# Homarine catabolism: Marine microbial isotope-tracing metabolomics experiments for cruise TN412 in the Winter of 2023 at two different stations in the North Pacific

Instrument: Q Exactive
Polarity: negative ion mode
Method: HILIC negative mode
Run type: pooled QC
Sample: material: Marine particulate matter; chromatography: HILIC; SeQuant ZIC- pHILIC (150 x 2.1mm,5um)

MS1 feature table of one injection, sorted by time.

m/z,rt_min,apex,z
135.944,23.71,8.4e4,-
222.930,23.71,7.1e4,-
129.055,23.72,5.1e4,-
148.961,23.74,4.4e5,-
213.074,23.74,1.4e5,-
108.044,23.74,8.3e4,-
76.990,23.75,4.4e5,-
61.027,23.75,6.0e4,-
256.947,23.75,5.1e4,-
78.958,23.77,6.8e4,-
114.019,23.78,3.4e5,-
126.066,23.78,5.2e4,-
214.080,23.80,1.1e5,-
127.014,23.80,1.0e5,-
149.962,23.80,7.9e4,-
122.966,23.80,4.8e4,-
165.066,23.80,4.7e4,-
185.046,23.81,6.7e4,-
75.008,23.83,5.4e5,-
107.037,23.83,6.2e4,-
214.081,23.86,1.3e5,-
61.027,23.86,6.7e4,-
108.008,23.86,5.2e4,-
93.020,23.86,5.1e4,-
82.040,23.87,3.4e5,-
159.030,23.89,1.2e5,-
90.018,23.89,6.5e4,-
68.024,23.89,4.7e4,-
120.056,23.91,4.7e5,-
123.055,23.91,4.5e5,-
67.029,23.91,3.8e5,-
97.003,23.91,3.0e5,-
117.020,23.91,2.0e5,-
132.019,23.91,1.5e5,-
165.077,23.91,1.2e5,-
83.000,23.91,9.1e4,-
119.035,23.91,8.0e4,-
220.084,23.91,7.8e4,-
219.088,23.91,7.7e4,-
230.068,23.91,7.6e4,-
195.052,23.91,7.0e4,-
118.004,23.91,6.2e4,-
80.000,23.91,6.1e4,-
176.082,23.91,5.7e4,-
120.019,23.92,3.2e5,-
207.088,23.92,8.5e4,-
176.057,23.92,8.3e4,-
106.016,23.92,8.1e4,-
188.046,23.92,8.0e4,-
244.084,23.92,7.5e4,-
144.019,23.92,6.9e4,-
122.071,23.92,6.1e4,-
90.009,23.94,5.7e5,-
61.017,23.94,4.2e5,-
146.054,23.94,6.2e4,-
138.913,23.94,5.1e4,-
163.025,23.94,5.0e4,-
205.159,23.94,4.7e4,-
61.017,23.97,2.8e5,-
192.077,23.97,6.9e4,-
139.061,23.97,5.4e4,-
165.049,23.97,5.2e4,-
94.040,23.98,1.1e5,-
151.025,23.98,5.9e4,-
111.055,24.00,4.4e5,-
115.075,24.00,2.9e5,-
96.959,24.00,1.6e5,-
151.062,24.00,1.4e5,-
85.028,24.00,9.7e4,-
93.028,24.00,7.7e4,-
235.083,24.00,5.5e4,-
84.021,24.00,5.0e4,-
98.035,24.01,3.3e5,-
80.013,24.01,6.8e4,-
215.057,24.01,5.9e4,-
161.035,24.01,5.4e4,-
81.008,24.01,4.8e4,-
137.071,24.01,4.8e4,-
219.052,24.01,4.8e4,-
143.107,24.03,1.6e5,-
112.050,24.03,1.1e5,-
117.020,24.05,1.3e5,-
61.115,24.06,1.7e5,-
204.088,24.06,5.7e4,-
77.013,24.06,4.7e4,-
85.003,24.08,4.1e5,-
120.019,24.08,2.9e5,-
83.993,24.08,5.9e4,-
148.014,24.08,5.8e4,-
114.019,24.09,4.5e5,-
61.002,24.09,1.8e5,-
126.038,24.09,7.3e4,-
178.073,24.09,5.7e4,-
204.052,24.09,5.3e4,-
145.040,24.09,4.9e4,-
229.084,24.09,4.9e4,-
125.054,24.09,4.7e4,-
194.056,24.11,1.3e5,-
214.933,24.11,6.7e4,-
110.035,24.12,5.1e5,-
272.924,24.12,7.9e4,-
153.049,24.12,6.1e4,-
215.009,24.12,5.5e4,-
136.014,24.14,1.4e5,-
117.019,24.14,1.0e5,-
209.068,24.14,9.7e4,-
90.018,24.14,7.9e4,-
93.019,24.14,7.5e4,-
61.036,24.14,6.5e4,-
109.023,24.14,6.0e4,-
70.029,24.14,5.8e4,-
64.005,24.14,5.1e4,-
114.038,24.14,4.8e4,-
110.024,24.15,3.1e5,-
100.984,24.15,2.3e5,-
112.003,24.15,1.9e5,-
66.017,24.15,7.9e4,-
106.016,24.15,6.6e4,-
178.025,24.15,5.0e4,-
78.958,24.15,4.8e4,-
176.065,24.17,5.3e4,-
66.034,24.17,4.8e4,-
174.078,24.17,4.8e4,-
75.993,24.18,4.1e5,-
61.998,24.18,9.8e4,-
157.061,24.18,6.3e4,-
89.023,24.22,9.4e4,-
61.016,24.23,4.0e5,-
183.052,24.23,4.8e4,-
144.029,24.25,7.0e4,-
106.016,24.25,6.6e4,-
138.038,24.26,5.4e4,-
103.002,24.28,7.8e4,-
90.018,24.28,7.4e4,-
124.003,24.28,4.9e4,-
174.041,24.28,4.8e4,-
198.956,24.28,4.8e4,-
94.963,24.29,9.2e4,-
61.037,24.29,5.1e4,-
191.093,24.31,5.5e4,-
117.029,24.31,5.2e4,-
100.984,24.32,4.6e5,-
147.019,24.32,6.7e4,-
132.983,24.34,3.4e5,-
221.068,24.34,9.9e4,-
256.911,24.34,8.6e4,-
114.030,24.34,6.5e4,-
159.040,24.34,5.7e4,-
164.939,24.34,5.4e4,-
157.025,24.34,4.9e4,-
69.016,24.35,1.7e5,-
188.954,24.35,9.2e4,-
152.034,24.35,4.9e4,-
100.003,24.37,3.7e5,-
84.008,24.37,3.6e5,-
93.033,24.37,3.0e5,-
91.021,24.37,2.1e5,-
139.014,24.37,1.5e5,-
123.030,24.37,1.2e5,-
181.072,24.37,1.1e5,-
64.018,24.37,6.6e4,-
151.014,24.37,6.4e4,-
244.084,24.37,6.3e4,-
132.029,24.37,4.8e4,-
238.948,24.38,8.0e4,-
280.906,24.38,6.7e4,-
206.068,24.38,6.5e4,-
171.040,24.38,6.1e4,-
103.029,24.38,5.7e4,-
197.067,24.38,5.2e4,-
125.054,24.38,5.0e4,-
162.030,24.40,1.9e5,-
210.059,24.40,1.7e5,-
156.041,24.40,1.2e5,-
99.008,24.40,8.0e4,-
77.013,24.40,7.8e4,-
61.004,24.40,7.5e4,-
206.057,24.40,6.5e4,-
176.082,24.40,5.7e4,-
128.009,24.40,5.3e4,-
304.920,24.40,5.0e4,-
123.019,24.42,5.0e5,-
114.018,24.42,4.8e5,-
94.029,24.42,4.5e5,-
138.030,24.42,4.5e5,-
122.966,24.42,2.8e5,-
112.039,24.42,2.3e5,-
115.039,24.42,1.1e5,-
239.923,24.42,6.6e4,-
81.008,24.42,5.9e4,-
87.027,24.42,4.9e4,-
72.992,24.43,5.3e5,-
120.019,24.43,3.2e5,-
94.992,24.43,2.5e5,-
115.014,24.43,1.9e5,-
112.003,24.43,1.9e5,-
117.020,24.43,1.4e5,-
158.046,24.43,5.5e4,-
139.061,24.43,4.9e4,-
178.073,24.43,4.8e4,-
